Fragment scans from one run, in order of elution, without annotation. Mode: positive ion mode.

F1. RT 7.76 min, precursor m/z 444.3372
99.0807 : 6
101.0964 : 6
115.0759 : 7
115.1122 : 39
116.1158 : 5
117.0919 : 100
118.0942 : 5
173.1536 : 16
175.1337 : 48
176.1350 : 6
233.1756 : 24
234.1776 : 6
291.2146 : 10

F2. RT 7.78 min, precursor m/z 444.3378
99.0813 : 4
115.0759 : 5
115.1118 : 43
117.0918 : 100
118.0951 : 9
173.1537 : 31
175.1335 : 52
233.1745 : 22
234.1767 : 5
291.2165 : 8
349.2534 : 5
425.3137 : 5

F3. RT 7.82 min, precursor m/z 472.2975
115.1368 : 19
117.0938 : 23
174.1553 : 19
177.1085 : 24
189.0131 : 22
191.0207 : 21
209.0310 : 37
211.0244 : 19
217.1404 : 33
233.0479 : 25
239.2448 : 21
247.0476 : 31
248.0415 : 21
249.0430 : 20
282.0668 : 20
305.0932 : 27
309.1002 : 23
413.7531 : 24
455.3772 : 34
455.4184 : 21
470.3409 : 21
472.2950 : 100

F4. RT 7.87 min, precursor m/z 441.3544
95.0505 : 16
101.0989 : 15
109.1213 : 18
115.0666 : 16
115.1139 : 17
117.0951 : 21
133.0962 : 18
135.0979 : 14
168.8642 : 15
173.1587 : 13
174.1584 : 13
175.1346 : 17
233.1809 : 13
261.2258 : 13
319.2285 : 17
328.2832 : 13
362.3182 : 13
424.4150 : 16
438.4828 : 14
439.3924 : 13
439.4342 : 13
441.3528 : 100

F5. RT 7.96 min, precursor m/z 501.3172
115.1128 : 53
117.0896 : 35
173.1514 : 25
174.1447 : 16
186.0083 : 17
191.0186 : 36
192.0207 : 17
207.0138 : 17
209.0358 : 20
223.0074 : 18
247.0499 : 21
307.1012 : 43
309.1042 : 19
319.1742 : 17
347.1441 : 24
362.1624 : 18
365.1441 : 29
367.1510 : 19
425.1755 : 25
427.1999 : 21
499.4026 : 24
501.3195 : 100

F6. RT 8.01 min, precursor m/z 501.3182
101.0939 : 30
115.1139 : 71
173.1520 : 30
174.1583 : 38
191.0238 : 41
193.0232 : 37
207.0172 : 25
209.0332 : 41
213.1043 : 30
233.1815 : 41
246.0621 : 26
247.0436 : 41
248.0546 : 32
249.0595 : 34
304.1143 : 42
307.1072 : 41
316.6859 : 30
365.1401 : 30
423.1990 : 35
499.3934 : 34
499.8156 : 73
501.3183 : 100

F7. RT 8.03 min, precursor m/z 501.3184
115.1097 : 61
117.0952 : 25
148.9756 : 28
151.0782 : 30
173.1562 : 79
175.1347 : 27
191.0014 : 34
211.0277 : 39
231.1945 : 26
247.0500 : 39
251.0583 : 26
252.0569 : 25
252.1581 : 27
258.1708 : 25
261.1386 : 25
305.0859 : 35
366.1439 : 28
425.1862 : 26
481.2345 : 27
498.4195 : 29
499.4227 : 34
501.3206 : 100

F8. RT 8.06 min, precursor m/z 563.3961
81.0313 : 30
99.0809 : 55
100.0863 : 11
101.0955 : 15
115.0761 : 15
117.0921 : 67
157.1227 : 100
158.1255 : 13
175.1326 : 69
206.1413 : 17
215.1661 : 20
233.1746 : 45
234.1793 : 11
235.1585 : 10
273.2019 : 12
291.2128 : 15
295.1915 : 10
309.2267 : 17
349.2613 : 14
353.2285 : 11
371.2386 : 18
429.2843 : 12

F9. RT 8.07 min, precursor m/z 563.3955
76.0748 : 6
81.0311 : 9
99.0815 : 28
101.0974 : 9
115.0755 : 16
117.0916 : 31
157.1230 : 100
158.1280 : 6
175.1341 : 48
215.1645 : 20
233.1749 : 29
291.2184 : 8
295.1880 : 7
349.2571 : 10
372.2487 : 7
407.3009 : 6
429.2793 : 13
465.3403 : 6
485.3051 : 5
487.3248 : 6
545.3588 : 6
561.3710 : 7

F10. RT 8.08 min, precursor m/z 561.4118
81.0317 : 21
99.0818 : 79
101.0959 : 19
115.0774 : 31
116.0807 : 12
117.0915 : 82
157.1223 : 100
158.1277 : 15
175.1319 : 42
176.1358 : 11
206.1418 : 23
215.1658 : 39
233.1749 : 58
235.1633 : 13
273.2041 : 16
274.2141 : 12
291.2160 : 42
331.2487 : 19
353.2284 : 15
371.2401 : 20
407.3005 : 16
429.2776 : 20

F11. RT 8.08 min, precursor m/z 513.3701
81.0329 : 29
99.0844 : 10
101.0981 : 15
115.1123 : 88
117.0910 : 92
118.0952 : 13
159.1378 : 11
173.1549 : 100
174.1565 : 10
175.1318 : 43
185.1334 : 15
231.1953 : 37
232.1974 : 11
233.1739 : 25
249.2118 : 13
307.2498 : 11
309.2296 : 10
369.2596 : 18
371.2462 : 16
427.3005 : 11
429.2789 : 12
513.3677 : 9

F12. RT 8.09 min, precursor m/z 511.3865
81.0311 : 13
99.0806 : 16
101.0958 : 19
115.0780 : 12
115.1122 : 74
116.1181 : 11
117.0912 : 94
160.1373 : 11
173.1537 : 100
175.1329 : 81
176.1352 : 13
191.1655 : 13
231.1963 : 41
233.1742 : 39
234.1801 : 13
243.1787 : 11
249.2074 : 14
289.2369 : 13
291.2170 : 27
311.2216 : 14
429.2746 : 16
485.3385 : 12

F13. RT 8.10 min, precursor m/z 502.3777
99.0811 : 5
101.0993 : 7
115.0766 : 15
115.1128 : 55
116.1147 : 13
117.0920 : 100
118.0957 : 15
159.1393 : 11
173.1546 : 35
174.1576 : 14
175.1338 : 67
176.1338 : 7
177.1380 : 6
231.1962 : 12
233.1758 : 28
234.1778 : 14
249.1943 : 6
291.2161 : 18
349.2601 : 12
407.2930 : 5
465.3506 : 10
499.3915 : 9

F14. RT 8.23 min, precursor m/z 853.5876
87.0432 : 22
117.0830 : 20
254.2620 : 20
255.2823 : 22
284.2927 : 57
316.1574 : 19
349.0189 : 22
411.3628 : 20
421.3222 : 19
432.2531 : 23
443.3786 : 20
510.4843 : 67
511.4875 : 20
524.3620 : 20
528.4979 : 100
529.4954 : 39
539.3475 : 20
670.9532 : 25
681.3149 : 26
720.5001 : 24
758.0206 : 25
787.6603 : 19

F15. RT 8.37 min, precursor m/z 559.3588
101.0989 : 22
115.1105 : 72
117.0915 : 67
126.1364 : 26
173.1550 : 42
175.1341 : 56
205.0023 : 26
209.0315 : 45
231.0556 : 21
231.1623 : 23
233.1737 : 51
247.0507 : 23
249.0601 : 34
251.0562 : 39
292.2112 : 22
304.1190 : 24
307.1010 : 33
349.2523 : 22
427.1725 : 24
539.2737 : 29
543.2595 : 22
559.3604 : 100

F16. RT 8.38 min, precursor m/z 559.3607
115.0743 : 15
115.1126 : 58
116.0192 : 13
117.0925 : 25
173.1535 : 45
175.0715 : 13
175.1330 : 25
201.0524 : 13
233.1739 : 24
233.1976 : 16
249.0567 : 14
251.0584 : 22
261.1325 : 13
291.2174 : 26
292.2179 : 16
304.1119 : 14
305.0895 : 17
320.1045 : 12
349.1370 : 15
535.2220 : 12
541.4553 : 12
559.3630 : 100

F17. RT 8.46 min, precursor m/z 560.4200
99.0820 : 6
101.0963 : 15
115.0765 : 9
115.1130 : 54
116.1162 : 9
117.0915 : 100
118.0960 : 7
135.1025 : 4
159.1395 : 5
173.1539 : 56
174.1556 : 8
175.1339 : 46
176.1362 : 7
231.1970 : 6
233.1753 : 38
234.1798 : 7
291.2179 : 19
349.2632 : 7

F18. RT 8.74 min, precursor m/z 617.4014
115.1113 : 43
117.0913 : 80
119.1070 : 26
173.1545 : 100
175.1326 : 55
191.0215 : 25
231.1958 : 40
233.0703 : 18
233.1740 : 24
234.1874 : 20
247.0452 : 25
249.0630 : 40
291.2185 : 23
305.0880 : 17
349.2606 : 18
363.1342 : 20
365.1467 : 18
405.1688 : 18
465.3470 : 19
608.4193 : 17
614.9385 : 18
617.4031 : 66

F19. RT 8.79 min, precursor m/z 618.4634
99.0810 : 5
101.0973 : 19
115.0762 : 8
115.1127 : 68
116.1153 : 13
117.0921 : 100
118.0951 : 13
157.1213 : 8
159.1367 : 6
173.1541 : 88
174.1578 : 9
175.1337 : 85
176.1367 : 9
231.1979 : 15
233.1754 : 43
234.1790 : 9
291.2152 : 16
292.2177 : 10
349.2581 : 14
350.2560 : 4
407.2995 : 6
465.3413 : 5

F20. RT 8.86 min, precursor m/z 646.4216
115.1124 : 45
117.0900 : 45
160.9743 : 30
173.1554 : 100
175.1307 : 63
189.0106 : 28
191.0200 : 28
191.1632 : 50
230.1623 : 29
231.1941 : 50
233.1788 : 45
234.1829 : 30
249.2029 : 32
264.0745 : 30
289.0954 : 34
291.2174 : 50
305.0883 : 40
329.1772 : 32
365.1436 : 56
465.3409 : 38
642.9612 : 31
646.4157 : 88

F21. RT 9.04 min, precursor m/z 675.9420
115.1051 : 19
116.1144 : 47
117.0910 : 27
118.0997 : 17
166.1284 : 27
173.1238 : 20
173.1534 : 100
175.1310 : 36
207.0244 : 18
231.1537 : 24
231.1914 : 20
232.1861 : 20
233.1716 : 34
291.2156 : 25
305.0655 : 18
309.2292 : 20
407.3035 : 19
423.1861 : 29
425.1754 : 22
465.3637 : 20
539.2663 : 29
675.9360 : 68

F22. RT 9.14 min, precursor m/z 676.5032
99.0806 : 7
101.0963 : 13
115.0758 : 18
115.1119 : 95
116.1137 : 7
117.0911 : 99
118.0957 : 7
157.1227 : 8
173.1184 : 4
173.1533 : 100
174.1561 : 11
175.1321 : 79
176.1373 : 10
231.1950 : 33
232.1982 : 4
233.1740 : 55
234.1788 : 7
291.2162 : 23
349.2573 : 12
350.2590 : 5
407.2972 : 6
465.3399 : 5

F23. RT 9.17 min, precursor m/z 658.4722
99.0800 : 18
115.1110 : 100
117.0905 : 43
157.1339 : 16
159.1373 : 19
173.1532 : 69
175.1313 : 51
176.1339 : 26
191.1573 : 22
216.1693 : 14
231.1920 : 30
255.1508 : 14
291.2092 : 16
307.2575 : 18
347.2799 : 19
371.2428 : 26
430.2786 : 15
463.3343 : 17
483.3720 : 22
533.3773 : 17
601.4328 : 16
619.4257 : 15

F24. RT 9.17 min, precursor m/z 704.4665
99.0800 : 42
115.0732 : 40
115.1128 : 25
115.1321 : 20
117.0922 : 45
173.1537 : 100
174.1546 : 40
189.0005 : 24
203.0864 : 23
231.2175 : 30
233.1713 : 31
251.1584 : 23
256.2733 : 24
291.2151 : 30
423.1959 : 20
425.3140 : 22
483.3502 : 21
521.2907 : 20
597.3099 : 22
639.4702 : 22
700.4870 : 34
704.4564 : 57

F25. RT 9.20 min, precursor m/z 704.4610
115.1123 : 42
117.0935 : 40
173.1499 : 30
175.1302 : 31
191.0197 : 35
231.0480 : 30
233.0410 : 30
256.2582 : 39
257.2610 : 34
266.2801 : 44
284.2897 : 39
285.2954 : 44
291.2400 : 29
349.2445 : 32
365.1682 : 35
504.4934 : 30
522.5195 : 50
523.5193 : 32
540.5320 : 100
541.5402 : 47
700.9783 : 30
704.4575 : 77

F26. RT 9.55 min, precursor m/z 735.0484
99.0804 : 16
101.0957 : 14
115.0747 : 13
115.1119 : 69
116.1175 : 8
117.0906 : 100
158.1345 : 6
159.1349 : 8
173.1533 : 96
174.1563 : 17
175.1331 : 91
176.1403 : 11
231.1969 : 33
232.1877 : 7
233.1732 : 64
289.2355 : 7
291.2167 : 31
292.2166 : 9
349.2563 : 22
407.2987 : 9
425.3146 : 7
466.3485 : 7

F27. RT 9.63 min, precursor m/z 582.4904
95.0817 : 11
105.0613 : 9
109.1044 : 9
121.1013 : 7
122.1071 : 11
135.1022 : 11
142.0644 : 9
142.0858 : 22
161.1338 : 12
163.1142 : 7
164.9250 : 10
175.1449 : 11
232.2005 : 7
262.2529 : 8
304.2570 : 10
334.2780 : 21
364.2811 : 9
371.1879 : 11
408.4074 : 8
530.3527 : 11
563.5185 : 8
582.4858 : 100

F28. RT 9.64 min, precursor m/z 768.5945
115.1141 : 29
116.1133 : 12
118.0807 : 13
159.1229 : 16
173.1502 : 63
174.1566 : 12
191.1624 : 11
231.1944 : 21
233.1738 : 44
308.2578 : 12
328.2607 : 12
365.2952 : 17
483.3520 : 12
539.4260 : 11
583.9094 : 11
762.5086 : 12
765.5198 : 18
765.5839 : 13
765.8425 : 12
766.2064 : 15
766.5337 : 12
768.5944 : 100

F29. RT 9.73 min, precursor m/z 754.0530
95.0876 : 47
101.0947 : 27
115.1116 : 71
116.0790 : 27
117.1370 : 29
173.1551 : 100
174.1633 : 36
231.1991 : 33
232.1976 : 28
233.1637 : 28
255.1647 : 33
389.2632 : 36
447.2829 : 29
487.3271 : 26
505.3124 : 27
507.3558 : 44
545.3629 : 27
546.3586 : 33
659.5300 : 30
677.4344 : 28
743.0530 : 36
754.0472 : 64

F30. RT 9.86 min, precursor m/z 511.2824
99.0806 : 16
117.0846 : 32
117.1394 : 20
142.9401 : 100
143.9389 : 29
150.1374 : 14
173.1559 : 16
175.1357 : 23
175.2138 : 20
233.1489 : 23
254.2434 : 11
272.3167 : 20
349.1685 : 12
494.4229 : 20
508.4474 : 14
511.2807 : 23

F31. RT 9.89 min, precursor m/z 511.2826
79.8983 : 11
87.0434 : 9
117.0886 : 9
123.1129 : 10
142.9398 : 100
143.9366 : 11
144.9442 : 13
160.9502 : 11
162.9417 : 12
173.1508 : 12
184.9459 : 7
256.2639 : 16
270.3093 : 9
449.4681 : 7
490.3530 : 9
491.4826 : 9
508.4430 : 5
508.5459 : 11
509.4988 : 7
509.5437 : 15
511.2780 : 8

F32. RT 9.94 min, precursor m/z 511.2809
90.9015 : 13
97.1044 : 25
117.0963 : 20
142.9380 : 100
143.9366 : 14
144.9250 : 13
160.9473 : 33
231.1918 : 15
268.2897 : 11
369.3458 : 8
379.8021 : 10
462.2492 : 8
490.4326 : 11
491.8272 : 15
508.5599 : 10
509.5317 : 12
509.6023 : 17
511.2843 : 60

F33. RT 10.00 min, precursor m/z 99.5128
74.9404 : 35
79.0197 : 40
79.9945 : 37
88.0057 : 100
88.0217 : 28
89.0034 : 34
91.0688 : 36
97.0102 : 63
97.9620 : 28
98.0091 : 44

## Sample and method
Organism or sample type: Homo sapiens
Mass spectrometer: maXis
Method: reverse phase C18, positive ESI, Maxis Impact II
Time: Week 10
Material: skin swab, armpit
Clinical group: healthy
Data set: Lululemon clothes study
Tags: clothes, beauty
MassIVE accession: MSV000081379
